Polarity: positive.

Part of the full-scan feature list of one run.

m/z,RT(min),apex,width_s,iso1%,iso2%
628.562,16.34,2.7e1,6,-,-
638.650,16.35,3.4e1,6,-,-
698.654,16.35,1.8e1,4,-,-
149.021,16.35,1.2e1,4,-,-
581.566,16.35,3.3e1,5,-,-
637.629,16.35,2.9e1,7,-,-
341.268,16.35,2.4e1,12,-,-
606.280,16.36,5.8e1,5,-,-
139.991,16.36,4.5e1,11,-,-
630.592,16.36,4.2e1,7,-,-
540.541,16.36,3.7e1,6,-,-
526.530,16.36,3.2e1,11,-,-
564.545,16.37,5.8e1,10,-,-
579.558,16.37,2.8e1,5,-,-
399.312,16.37,2.7e1,5,-,-
484.478,16.37,1.8e1,7,-,-
619.424,16.37,1.7e1,5,-,-
606.591,16.38,6.0e1,6,-,-
401.287,16.38,3.1e1,13,-,-
592.574,16.39,6.3e1,24,-,-
593.569,16.39,3.1e1,5,-,-
512.520,16.39,2.4e1,5,-,-
568.579,16.40,4.9e1,8,-,-
525.514,16.40,2.6e1,7,-,-
339.344,16.40,2.1e1,12,-,-
665.666,16.40,1.7e1,8,-,-
186.978,16.40,1.3e1,4,-,-
576.541,16.41,4.6e1,8,-,-
605.574,16.41,2.7e1,15,-,-
528.401,16.41,2.3e1,5,-,-
569.576,16.41,2.2e1,5,-,-
572.411,16.41,1.5e1,4,-,-
250.183,16.41,1.5e1,4,-,-
653.662,16.41,1.3e1,5,-,-
876.639,16.41,1.2e1,4,-,-
582.582,16.41,5.1e1,20,-,-
522.497,16.41,3.0e1,10,-,-
103.957,16.41,2.5e1,35,-,-
678.666,16.41,2.2e1,4,-,-
554.556,16.42,5.1e1,22,-,-
385.293,16.42,2.9e1,3,-,-
631.584,16.42,2.3e1,3,-,-
636.639,16.43,3.7e1,10,-,-
588.545,16.43,3.6e1,7,-,-
102.128,16.43,3.2e1,2,-,-
521.478,16.43,2.0e1,11,-,-
577.402,16.43,2.0e1,4,-,-
112.083,16.43,1.7e1,5,-,-
704.699,16.43,1.4e1,5,-,-
446.317,16.43,1.3e1,5,-,-
105.957,16.43,1.3e1,11,-,-
568.568,16.44,4.7e1,6,-,-
313.239,16.44,2.9e1,4,-,-
579.566,16.44,2.6e1,5,-,-
243.893,16.44,1.9e1,4,-,-
407.339,16.44,1.7e1,5,-,-
359.228,16.44,1.6e1,4,-,-
145.955,16.44,1.4e1,8,-,-
622.625,16.45,5.0e1,13,-,-
837.577,16.45,4.1e1,5,-,-
524.505,16.45,3.5e1,11,-,-
621.611,16.45,3.4e1,5,-,-
662.650,16.45,2.3e1,5,-,-
535.491,16.45,2.1e1,6,-,-
384.341,16.45,1.7e1,2,-,-
612.544,16.45,1.3e1,4,-,-
406.325,16.46,5.0e1,19,-,-
618.594,16.46,4.8e1,10,-,-
582.591,16.46,3.9e1,5,-,-
644.606,16.46,3.0e1,5,-,-
547.494,16.46,2.2e1,5,-,-
533.480,16.46,2.0e1,4,-,-
561.504,16.46,1.9e1,4,-,-
470.466,16.46,1.3e1,7,-,-
146.982,16.46,4.2e1,13,-,-
602.556,16.46,4.0e1,13,-,-
336.317,16.46,3.7e1,4,-,-
103.959,16.46,2.4e1,7,-,-
676.660,16.46,2.3e1,4,-,-
523.497,16.46,2.3e1,6,-,-
410.354,16.46,1.8e1,4,-,-
566.562,16.47,5.9e1,5,-,-
401.293,16.47,3.8e1,4,-,-
751.507,16.47,2.3e1,9,-,-
563.518,16.47,2.2e1,6,-,-
555.583,16.47,1.5e1,5,-,-
534.491,16.48,3.1e1,2,-,-
593.576,16.48,3.1e1,6,-,-
413.274,16.48,3.1e1,5,-,-
716.684,16.48,2.4e1,5,-,-
526.531,16.48,2.3e1,3,-,-
487.351,16.48,2.3e1,4,-,-
580.570,16.49,5.9e1,11,46,-
620.600,16.49,5.2e1,13,-,-
793.553,16.49,4.7e1,4,-,-
550.534,16.49,4.6e1,4,-,-
650.643,16.49,3.1e1,5,-,-
628.553,16.49,2.3e1,5,-,-
680.658,16.49,1.6e1,5,-,-
685.447,16.49,1.4e1,7,-,-
610.618,16.50,4.1e1,5,-,-
634.611,16.50,3.9e1,5,-,-
385.295,16.50,3.4e1,5,-,-
540.546,16.50,3.1e1,3,-,-
735.418,16.50,2.2e1,5,-,-
559.483,16.50,1.7e1,6,-,-
578.556,16.51,4.9e1,15,-,-
749.530,16.51,4.5e1,4,-,-
646.612,16.51,3.7e1,9,-,-
630.585,16.51,2.8e1,2,-,-
140.999,16.51,1.7e1,3,-,-
718.713,16.51,1.6e1,4,-,-
590.565,16.51,4.4e1,12,-,-
672.630,16.51,3.1e1,7,-,-
574.532,16.51,3.1e1,6,-,-
443.331,16.51,2.7e1,6,-,-
577.539,16.51,2.6e1,7,-,-
484.377,16.51,2.2e1,4,-,-
679.434,16.51,1.3e1,4,-,-
563.537,16.52,2.2e1,3,-,-
512.407,16.52,1.4e1,5,-,-
606.583,16.53,5.2e1,9,-,-
406.328,16.53,4.8e1,10,-,-
603.546,16.53,2.3e1,6,-,-
645.598,16.53,2.2e1,3,-,-
111.517,16.53,1.5e1,4,-,-
608.605,16.54,5.2e1,8,-,-
614.551,16.54,2.8e1,6,-,-
690.677,16.54,2.7e1,7,-,-
619.598,16.54,2.7e1,4,-,-
556.560,16.54,2.3e1,5,-,-
551.550,16.54,1.8e1,5,-,-
506.459,16.54,1.4e1,5,-,-
538.522,16.55,5.1e1,4,-,-
705.514,16.55,4.3e1,6,-,-
700.542,16.55,3.7e1,4,-,-
600.534,16.55,3.0e1,5,-,-
586.537,16.55,2.6e1,3,-,-
498.493,16.55,1.9e1,7,-,-
701.571,16.55,1.8e1,5,-,-
708.479,16.55,1.3e1,3,-,-
550.524,16.56,4.5e1,11,-,-
576.550,16.56,4.3e1,15,-,-
217.107,16.56,3.2e1,14,-,-
445.304,16.56,2.8e1,5,-,-
567.559,16.56,2.6e1,5,-,-
617.583,16.56,2.2e1,6,-,-
666.671,16.56,1.8e1,5,-,-
632.602,16.57,4.2e1,9,-,-
660.632,16.57,3.7e1,9,-,-
512.514,16.57,2.7e1,4,-,-
384.342,16.57,1.4e1,5,-,-
618.583,16.57,5.0e1,8,-,-
534.497,16.57,2.8e1,8,-,-
184.988,16.57,2.1e1,3,-,-
250.177,16.57,1.8e1,7,-,-
700.680,16.57,1.5e1,3,-,-
140.997,16.57,1.4e1,4,-,-
313.232,16.58,3.4e1,4,-,-
553.549,16.58,3.4e1,5,-,-
526.530,16.58,3.2e1,5,-,-
632.587,16.59,4.1e1,5,-,-
616.578,16.59,3.2e1,6,-,-
672.637,16.59,2.4e1,4,-,-
487.351,16.59,2.0e1,6,-,-
492.442,16.59,1.8e1,3,-,-
112.090,16.60,2.0e1,5,-,-
636.632,16.61,3.9e1,6,-,-
634.618,16.61,3.7e1,5,-,-
540.539,16.61,3.4e1,4,-,-
581.571,16.61,3.0e1,9,-,-
445.317,16.61,2.9e1,4,-,-
102.130,16.61,2.6e1,8,-,-
136.020,16.61,1.8e1,4,-,-
145.960,16.61,1.2e1,3,-,-
524.506,16.62,4.3e1,4,-,-
612.517,16.62,4.1e1,3,-,-
531.449,16.62,2.6e1,4,-,-
141.963,16.62,2.3e1,5,-,-
569.466,16.62,2.2e1,6,-,-
690.684,16.62,2.1e1,4,-,-
595.597,16.63,2.3e1,3,-,-
619.598,16.63,2.1e1,5,-,-
577.545,16.63,2.0e1,4,-,-
538.529,16.64,4.6e1,20,-,-
604.569,16.64,4.3e1,3,-,-
665.432,16.64,1.8e1,7,-,-
648.636,16.65,3.9e1,14,-,-
526.520,16.65,3.0e1,6,-,-
611.629,16.65,1.7e1,7,-,-
182.191,16.66,4.9e1,22,-,-
564.546,16.66,4.5e1,9,-,-
618.586,16.66,3.8e1,3,-,-
662.645,16.66,3.8e1,10,-,-
313.234,16.66,3.1e1,5,-,-
510.490,16.66,3.1e1,16,-,-
676.671,16.66,2.7e1,11,-,-
359.232,16.66,1.8e1,5,-,-
129.989,16.66,1.8e1,8,-,-
703.559,16.66,1.4e1,6,-,-
583.452,16.66,1.3e1,5,-,-
273.169,16.67,2.4e1,8,-,-
707.504,16.67,2.3e1,4,-,-
522.489,16.67,2.2e1,4,-,-
598.603,16.67,1.6e1,4,-,-
653.676,16.67,1.3e1,6,-,-
146.984,16.68,4.4e1,9,-,-
529.418,16.68,4.3e1,5,-,-
550.537,16.68,4.1e1,5,-,-
549.498,16.68,2.8e1,4,-,-
586.537,16.68,1.8e1,3,-,-
657.590,16.68,1.7e1,5,-,-
503.424,16.68,1.3e1,5,-,-
634.606,16.68,3.9e1,4,-,-
551.532,16.68,2.3e1,4,-,-
623.631,16.68,2.3e1,9,-,-
567.558,16.68,2.3e1,4,-,-
579.558,16.68,2.2e1,6,-,-
102.125,16.68,2.2e1,5,-,-
693.463,16.68,2.0e1,5,-,-
651.663,16.68,1.8e1,5,-,-
545.475,16.68,1.7e1,4,-,-
327.259,16.68,1.3e1,5,-,-
548.511,16.69,3.6e1,15,-,-
604.573,16.69,3.6e1,3,-,-
588.540,16.69,3.1e1,5,-,-
583.607,16.69,2.0e1,5,-,-
489.330,16.69,1.9e1,5,-,-
147.939,16.69,1.6e1,4,-,-
521.470,16.70,2.1e1,4,-,-
415.282,16.71,7.2e1,3,-,-
634.623,16.71,4.2e1,6,-,-
649.633,16.71,2.5e1,5,-,-
565.554,16.71,2.1e1,5,-,-
112.085,16.71,2.0e1,13,-,-
663.669,16.71,1.6e1,5,-,-
167.034,16.72,5.5e1,4,-,-
357.261,16.72,5.3e1,15,-,-
568.572,16.72,4.3e1,14,-,-
630.601,16.72,2.6e1,4,62,-
559.502,16.72,2.2e1,7,-,-
512.520,16.72,2.1e1,4,-,-
783.557,16.73,6.1e1,5,-,-
661.636,16.73,1.5e1,3,-,-
429.316,16.73,3.4e1,6,-,-
621.622,16.73,2.0e1,4,-,-
590.561,16.74,4.1e1,4,-,-
642.586,16.74,2.3e1,5,-,-
678.689,16.74,2.2e1,3,-,-
546.496,16.74,2.1e1,8,-,-
675.641,16.74,1.4e1,6,-,-
217.103,16.75,2.7e1,5,-,-
611.596,16.75,1.5e1,4,-,-
672.617,16.76,2.8e1,5,-,-
385.281,16.76,2.7e1,4,-,-
691.508,16.76,1.9e1,6,-,-
624.197,16.77,6.6e1,7,-,-
636.635,16.77,4.6e1,7,-,-
622.627,16.77,4.5e1,4,-,-
625.192,16.77,3.6e1,4,-,-
565.548,16.77,3.0e1,3,-,-
547.486,16.77,2.7e1,7,-,-
626.183,16.77,2.4e1,6,-,-
572.531,16.77,1.9e1,4,-,-
480.441,16.77,1.3e1,5,-,-
620.599,16.78,5.1e1,6,-,-
596.611,16.78,4.1e1,6,-,-
582.581,16.78,4.0e1,3,-,-
602.543,16.78,3.5e1,4,-,-
536.508,16.78,3.2e1,5,-,-
627.187,16.78,2.6e1,4,-,-
763.530,16.78,2.4e1,5,-,-
628.553,16.78,2.2e1,6,-,-
685.428,16.78,1.9e1,4,-,-
129.990,16.78,1.7e1,5,-,-
612.177,16.79,4.7e1,7,-,-
634.614,16.79,3.7e1,3,-,-
524.506,16.79,3.2e1,5,-,-
532.467,16.79,2.4e1,5,-,-
605.561,16.79,2.1e1,3,-,-
687.653,16.79,1.4e1,6,-,-
588.554,16.79,3.8e1,3,-,-
702.689,16.79,1.7e1,4,-,-
624.626,16.80,3.6e1,9,-,-
593.582,16.80,3.3e1,10,-,-
663.452,16.80,2.2e1,6,-,-
632.591,16.81,4.0e1,5,-,-
574.528,16.81,3.0e1,5,-,-
595.591,16.81,3.0e1,8,-,-
534.506,16.81,2.9e1,5,-,-
577.377,16.81,1.3e1,8,-,-
634.620,16.82,4.3e1,4,-,-
357.261,16.82,4.2e1,6,-,-
415.293,16.82,3.8e1,9,-,-
617.588,16.82,1.9e1,5,-,-
407.321,16.82,1.7e1,5,-,-
578.563,16.83,4.6e1,3,-,-
273.170,16.83,2.8e1,3,-,-
541.559,16.83,2.0e1,8,-,-
331.204,16.83,1.4e1,5,-,-
136.019,16.83,1.2e1,7,-,-
618.586,16.84,4.1e1,7,-,-
645.609,16.84,2.6e1,9,-,-
803.554,16.84,1.8e1,5,-,-
513.392,16.84,1.4e1,4,-,-
649.442,16.84,1.2e1,5,-,-
592.572,16.84,5.6e1,8,-,-
536.521,16.84,3.4e1,5,-,-
565.547,16.84,3.3e1,5,-,-
102.130,16.84,2.4e1,5,-,-
658.629,16.84,2.1e1,5,-,-
441.328,16.84,1.8e1,3,-,-
507.456,16.84,1.8e1,3,-,-
537.504,16.85,2.6e1,5,-,-
553.530,16.85,2.3e1,4,-,-
702.668,16.85,1.8e1,3,-,-
497.473,16.85,1.7e1,4,-,-
616.451,16.85,1.3e1,7,-,-
406.326,16.86,5.7e1,8,-,-
385.288,16.86,3.4e1,8,-,-
636.642,16.86,3.3e1,4,-,-
616.563,16.86,3.2e1,7,-,-
574.524,16.86,2.9e1,5,-,-
392.286,16.86,2.7e1,5,-,-
546.489,16.86,2.3e1,6,-,-
473.347,16.86,2.3e1,3,-,-
578.552,16.87,5.7e1,3,-,-
604.569,16.87,5.0e1,5,-,-
580.580,16.87,4.6e1,6,-,-
401.284,16.87,4.2e1,5,-,-
146.980,16.87,3.6e1,13,-,-
660.639,16.87,3.4e1,10,-,-
588.531,16.87,3.2e1,2,-,-
638.657,16.87,3.1e1,5,-,-
535.492,16.87,2.4e1,3,-,-
570.576,16.87,2.0e1,4,-,-
479.418,16.87,1.4e1,4,-,-
804.529,16.87,1.3e1,6,-,-
636.633,16.88,5.1e1,7,-,-
662.644,16.88,3.7e1,9,-,-
674.654,16.88,2.7e1,7,-,-
751.533,16.88,2.2e1,3,-,-
551.388,16.88,2.1e1,3,-,-
523.499,16.88,1.6e1,5,-,-
550.528,16.89,4.4e1,8,-,-
630.591,16.89,3.4e1,9,-,-
664.669,16.89,3.3e1,6,-,-
607.582,16.89,2.7e1,3,-,-
512.511,16.89,2.4e1,8,-,-
561.497,16.89,2.3e1,6,-,-
640.555,16.89,1.7e1,4,-,-
632.602,16.90,4.7e1,12,-,-
576.540,16.90,4.7e1,12,-,-
528.429,16.90,1.6e1,4,-,-
608.602,16.90,5.7e1,12,-,-
550.521,16.90,3.7e1,9,-,-
763.523,16.90,2.7e1,4,67,-
149.023,16.90,2.7e1,6,-,-
527.517,16.90,1.5e1,7,-,-
182.190,16.91,5.2e1,17,-,-
590.553,16.91,4.4e1,4,-,-
664.653,16.91,3.3e1,7,-,-
570.458,16.91,1.9e1,4,-,-
567.557,16.92,3.5e1,10,-,-
508.478,16.92,3.0e1,4,-,-
519.440,16.92,2.1e1,4,-,-
141.960,16.92,2.0e1,6,-,-
102.083,16.92,2.0e1,5,-,-
648.634,16.93,4.1e1,5,-,-
650.646,16.93,3.9e1,7,-,-
313.240,16.94,3.7e1,5,-,-
543.104,16.94,3.1e1,4,-,-
623.612,16.94,2.8e1,9,-,-
579.568,16.94,2.5e1,4,-,-
523.485,16.94,2.2e1,7,-,-
593.422,16.94,2.1e1,3,-,-
617.568,16.94,2.1e1,4,-,-
556.583,16.94,2.1e1,5,-,-
689.659,16.94,1.4e1,4,-,-
550.173,16.95,6.7e1,5,-,-
554.567,16.95,3.9e1,5,-,-
217.104,16.95,3.6e1,13,-,-
102.129,16.95,3.2e1,14,-,-
591.547,16.95,2.6e1,9,-,-
572.501,16.95,2.6e1,4,-,-
647.624,16.95,2.5e1,6,-,-
540.166,16.95,2.3e1,4,-,-
492.447,16.95,2.2e1,4,-,-
327.237,16.95,1.8e1,8,-,-
626.657,16.95,1.8e1,8,-,-
551.181,16.95,4.7e1,4,-,-
558.095,16.95,2.7e1,4,-,-
600.540,16.95,2.2e1,4,-,-
530.457,16.95,1.6e1,4,-,-
339.346,16.95,1.6e1,3,-,-
803.539,16.95,1.4e1,6,-,-
566.559,16.96,5.8e1,7,-,-
634.621,16.96,5.1e1,6,-,-
401.289,16.96,4.2e1,4,-,-
522.501,16.96,2.8e1,7,-,-
